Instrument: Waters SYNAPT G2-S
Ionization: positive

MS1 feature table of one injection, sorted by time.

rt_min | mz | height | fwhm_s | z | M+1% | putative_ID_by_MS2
2.77 | 267.995 | 8.3e3 | 17 | - | - |
2.77 | 148.076 | 5.5e3 | 24 | - | - |
2.77 | 163.006 | 5.3e3 | 22 | - | - |
2.77 | 287.001 | 3.4e3 | 17 | - | - |
2.83 | 344.206 | 4.3e4 | 20 | 1 | 18 |
2.83 | 397.110 | 1.8e4 | 13 | - | - |
2.83 | 427.193 | 1.5e4 | 17 | - | - |
2.83 | 175.148 | 1.2e4 | 17 | - | - |
2.83 | 221.079 | 8.9e3 | 17 | - | - |
2.83 | 249.110 | 8.8e3 | 20 | - | - |
2.83 | 133.101 | 8.3e3 | 20 | - | - |
2.83 | 307.115 | 5.1e3 | 24 | - | - |
2.83 | 197.080 | 3.7e3 | 20 | - | - |
2.91 | 399.125 | 3.4e4 | 16 | - | - |
2.91 | 279.131 | 2.6e4 | 20 | - | - |
2.91 | 316.212 | 2.3e4 | 24 | - | - |
2.91 | 223.094 | 1.7e4 | 20 | - | - |
2.91 | 471.220 | 1.2e4 | 16 | - | - |
2.91 | 227.126 | 1.1e4 | 16 | - | - |
2.91 | 481.217 | 8.9e3 | 20 | 1 | 26 |
2.91 | 207.100 | 8.4e3 | 25 | - | - |
2.97 | 239.089 | 4.0e4 | 17 | - | - |
2.97 | 302.142 | 1.7e4 | 17 | - | - |
2.97 | 217.159 | 1.2e4 | 17 | - | - |
2.97 | 467.151 | 8.4e3 | 17 | - | - |
2.97 | 120.081 | 8.4e3 | 20 | - | - |
2.97 | 427.157 | 7.3e3 | 32 | 1 | 21 |
2.97 | 453.208 | 5.0e3 | 71 | - | - |
2.97 | 311.183 | 4.7e3 | 17 | - | - |
2.97 | 381.115 | 4.2e3 | 17 | - | - |
2.97 | 264.157 | 3.7e3 | 29 | - | - |
3.03 | 345.152 | 1.5e5 | 16 | - | - |
3.03 | 425.141 | 1.9e4 | 16 | 1 | 21 |
3.03 | 304.155 | 8.4e3 | 20 | - | - |
3.03 | 367.135 | 8.3e3 | 16 | 1 | 17 |
3.03 | 209.116 | 8.1e3 | 34 | 1 | 16 |
3.03 | 265.105 | 7.8e3 | 32 | - | - |
3.03 | 469.168 | 7.6e3 | 20 | - | - |
3.03 | 421.147 | 7.0e3 | 29 | - | - |
3.03 | 399.165 | 6.5e3 | 16 | - | - |
3.03 | 211.131 | 6.2e3 | 29 | - | - |
3.03 | 209.079 | 5.9e3 | 16 | - | - |
3.03 | 229.120 | 5.4e3 | 20 | - | - |
3.03 | 123.081 | 5.0e3 | 20 | - | - |
3.03 | 169.121 | 4.5e3 | 29 | - | - |
3.03 | 201.125 | 3.7e3 | 24 | - | - |
3.11 | 304.212 | 5.8e5 | 20 | - | - |
3.11 | 272.186 | 5.8e4 | 17 | 1 | 14 |
3.11 | 463.157 | 2.3e4 | 17 | 1 | 22 | C21H28NaO10+
3.11 | 291.131 | 1.5e4 | 17 | 1 | 14 |
3.11 | 267.121 | 1.4e4 | 17 | - | - |
3.11 | 286.108 | 9.0e3 | 16 | - | - |
3.11 | 407.131 | 7.0e3 | 24 | 1 | 30 |
3.11 | 269.149 | 5.8e3 | 12 | - | - |
3.11 | 341.176 | 5.2e3 | 41 | - | - |
3.11 | 247.133 | 4.8e3 | 17 | - | - |
3.17 | 284.186 | 2.5e5 | 17 | 1 | 14 |
3.17 | 225.111 | 1.7e4 | 17 | - | - |
3.17 | 843.624 | 1.2e4 | 12 | - | - |
3.17 | 483.146 | 1.1e4 | 37 | - | - |
3.17 | 843.374 | 9.2e3 | 12 | - | - |
3.17 | 300.087 | 8.8e3 | 17 | - | - |
3.17 | 449.177 | 7.6e3 | 25 | - | - |
3.17 | 107.049 | 5.6e3 | 17 | - | - |
3.17 | 247.094 | 4.5e3 | 29 | - | - |
3.17 | 316.151 | 4.5e3 | 13 | - | - |
3.25 | 385.146 | 3.5e4 | 17 | 1 | 17 |
3.25 | 473.199 | 1.1e4 | 17 | - | - |
3.25 | 454.208 | 8.6e3 | 25 | - | - |
3.25 | 429.117 | 6.0e3 | 25 | - | - |
3.25 | 287.146 | 4.9e3 | 36 | - | - |
3.25 | 407.130 | 4.4e3 | 69 | - | - |
3.31 | 345.152 | 4.9e4 | 17 | - | - |
3.31 | 346.222 | 4.6e4 | 20 | - | - |
3.39 | 221.079 | 2.4e4 | 12 | - | - |
3.39 | 411.198 | 1.8e4 | 15 | - | - |
3.39 | 462.232 | 1.8e4 | 15 | 1 | 23 |
3.39 | 181.086 | 9.1e3 | 29 | - | - | C10H13O3+
3.39 | 203.070 | 8.7e3 | 15 | - | - |
3.39 | 237.043 | 7.7e3 | 20 | - | - |
3.39 | 135.081 | 5.5e3 | 20 | - | - |
3.39 | 239.126 | 5.2e3 | 29 | - | - |
3.44 | 425.141 | 1.4e4 | 17 | - | - |
3.44 | 423.162 | 4.3e3 | 29 | - | - |
3.44 | 250.112 | 3.4e3 | 25 | - | - |
3.50 | 302.196 | 4.8e4 | 12 | - | - |
3.50 | 225.110 | 1.6e4 | 15 | - | - |
3.50 | 328.211 | 1.6e4 | 15 | - | - |
3.50 | 115.054 | 1.6e4 | 15 | - | - |
3.50 | 305.186 | 1.4e4 | 42 | 1 | 20 |
3.50 | 471.219 | 9.3e3 | 15 | 1 | 30 |
3.50 | 469.200 | 5.2e3 | 15 | - | - |
3.50 | 309.168 | 3.5e3 | 20 | - | - |
3.50 | 407.168 | 3.4e3 | 15 | - | - |
3.58 | 483.146 | 1.3e5 | 13 | - | - |
3.58 | 267.122 | 3.4e4 | 17 | - | - |
3.58 | 307.115 | 1.9e4 | 13 | - | - |
3.58 | 326.196 | 1.1e4 | 20 | - | - |
3.58 | 249.111 | 8.1e3 | 17 | - | - |
3.58 | 469.178 | 7.6e3 | 29 | - | - |
